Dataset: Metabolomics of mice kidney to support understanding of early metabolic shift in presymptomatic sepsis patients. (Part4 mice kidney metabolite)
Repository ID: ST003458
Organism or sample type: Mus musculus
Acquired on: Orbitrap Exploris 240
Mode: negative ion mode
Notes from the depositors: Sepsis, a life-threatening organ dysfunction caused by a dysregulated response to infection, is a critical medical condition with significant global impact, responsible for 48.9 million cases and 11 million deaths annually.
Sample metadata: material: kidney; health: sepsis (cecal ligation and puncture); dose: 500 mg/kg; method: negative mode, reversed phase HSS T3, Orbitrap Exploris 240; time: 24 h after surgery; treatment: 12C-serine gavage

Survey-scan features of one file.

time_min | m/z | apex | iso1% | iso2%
6.51 | 271.166 | 9.7e4 | - | -
6.51 | 329.115 | 9.5e4 | - | -
6.51 | 361.052 | 9.4e4 | - | -
6.51 | 859.991 | 7.7e4 | - | -
6.51 | 582.276 | 7.7e4 | - | -
6.51 | 644.305 | 7.6e4 | 66 | -
6.52 | 421.223 | 3.2e5 | 22 | 29
6.52 | 307.130 | 1.9e5 | - | -
6.52 | 507.319 | 1.8e5 | - | -
6.52 | 318.110 | 1.8e5 | - | -
6.52 | 431.251 | 1.4e5 | 21 | -
6.52 | 662.280 | 1.2e5 | - | -
6.52 | 216.124 | 1.1e5 | - | -
6.52 | 647.380 | 9.5e4 | - | -
6.52 | 614.318 | 7.4e4 | - | -
6.52 | 189.113 | 6.3e4 | - | -
6.52 | 531.280 | 6.1e4 | - | -
6.53 | 649.394 | 4.0e5 | 33 | -
6.53 | 363.065 | 3.4e5 | - | -
6.53 | 616.177 | 3.1e5 | - | -
6.53 | 331.128 | 2.8e5 | - | -
6.53 | 388.005 | 1.8e5 | - | -
6.53 | 628.336 | 1.8e5 | - | -
6.53 | 448.242 | 1.7e5 | - | -
6.53 | 353.036 | 1.5e5 | - | -
6.53 | 390.170 | 1.5e5 | - | -
6.53 | 389.013 | 1.4e5 | - | -
6.53 | 399.115 | 1.4e5 | - | -
6.53 | 365.065 | 1.2e5 | - | -
6.53 | 392.219 | 1.1e5 | - | -
6.53 | 406.067 | 1.1e5 | - | -
6.53 | 362.057 | 1.1e5 | - | -
6.53 | 596.313 | 1.0e5 | - | -
6.53 | 390.002 | 9.9e4 | - | -
6.53 | 400.165 | 9.9e4 | - | -
6.53 | 348.118 | 9.5e4 | - | -
6.53 | 399.272 | 8.8e4 | - | -
6.53 | 743.912 | 8.2e4 | 89 | -
6.53 | 392.068 | 8.0e4 | - | -
6.53 | 391.009 | 7.1e4 | - | -
6.53 | 865.911 | 5.7e4 | - | -
6.53 | 692.396 | 5.6e4 | - | -
6.54 | 655.416 | 3.5e5 | - | -
6.54 | 188.093 | 2.9e5 | - | -
6.54 | 358.198 | 2.8e5 | 22 | -
6.54 | 489.236 | 2.0e5 | - | -
6.54 | 364.188 | 1.9e5 | - | -
6.54 | 599.274 | 1.8e5 | 47 | -
6.54 | 608.368 | 1.7e5 | - | -
6.54 | 645.337 | 1.5e5 | - | -
6.54 | 478.181 | 1.5e5 | 29 | -
6.54 | 598.235 | 1.4e5 | - | -
6.54 | 443.251 | 1.4e5 | - | -
6.54 | 520.218 | 1.1e5 | - | -
6.54 | 440.035 | 1.1e5 | - | -
6.54 | 528.229 | 9.6e4 | - | -
6.54 | 378.203 | 8.3e4 | - | -
6.54 | 484.241 | 6.7e4 | - | -
6.54 | 654.395 | 6.4e4 | - | -
6.54 | 410.193 | 5.7e4 | - | -
6.55 | 319.140 | 1.2e5 | - | -
6.55 | 785.898 | 1.0e5 | 141 | -
6.55 | 556.261 | 7.4e4 | - | -
6.55 | 470.297 | 7.3e4 | - | -
6.56 | 423.202 | 1.2e5 | - | -
6.56 | 780.916 | 1.1e5 | 97 | -
6.56 | 457.192 | 1.1e5 | - | -
6.56 | 403.199 | 1.1e5 | - | -
6.56 | 373.188 | 1.1e5 | - | -
6.56 | 725.433 | 1.0e5 | - | -
6.56 | 529.250 | 8.2e4 | - | -
6.56 | 478.246 | 7.2e4 | - | -
6.56 | 372.214 | 6.9e4 | - | -
6.57 | 444.196 | 3.1e5 | - | -
6.57 | 447.074 | 1.5e5 | - | -
6.57 | 370.139 | 7.2e4 | - | -
6.58 | 599.197 | 3.5e5 | 29 | -
6.58 | 546.330 | 2.6e5 | - | -
6.58 | 729.383 | 2.3e5 | - | -
6.58 | 521.181 | 2.1e5 | - | -
6.58 | 571.314 | 2.0e5 | - | -
6.58 | 531.209 | 2.0e5 | - | -
6.58 | 548.200 | 1.7e5 | - | -
6.58 | 430.181 | 1.5e5 | - | -
6.58 | 574.383 | 1.4e5 | - | -
6.58 | 485.204 | 1.4e5 | - | -
6.58 | 544.187 | 1.3e5 | - | -
6.58 | 403.162 | 1.2e5 | - | -
6.58 | 146.961 | 9.0e4 | - | -
6.58 | 417.218 | 6.8e4 | - | -
6.58 | 402.076 | 6.5e4 | - | -
6.59 | 342.088 | 2.1e5 | - | -
6.59 | 369.044 | 1.8e5 | - | -
6.59 | 379.146 | 1.7e5 | - | -
6.59 | 370.033 | 1.7e5 | - | -
6.59 | 372.099 | 1.6e5 | - | -
6.59 | 279.148 | 1.4e5 | - | -
6.59 | 411.084 | 1.3e5 | - | -
6.59 | 431.215 | 1.2e5 | - | -
6.59 | 560.367 | 1.1e5 | - | -
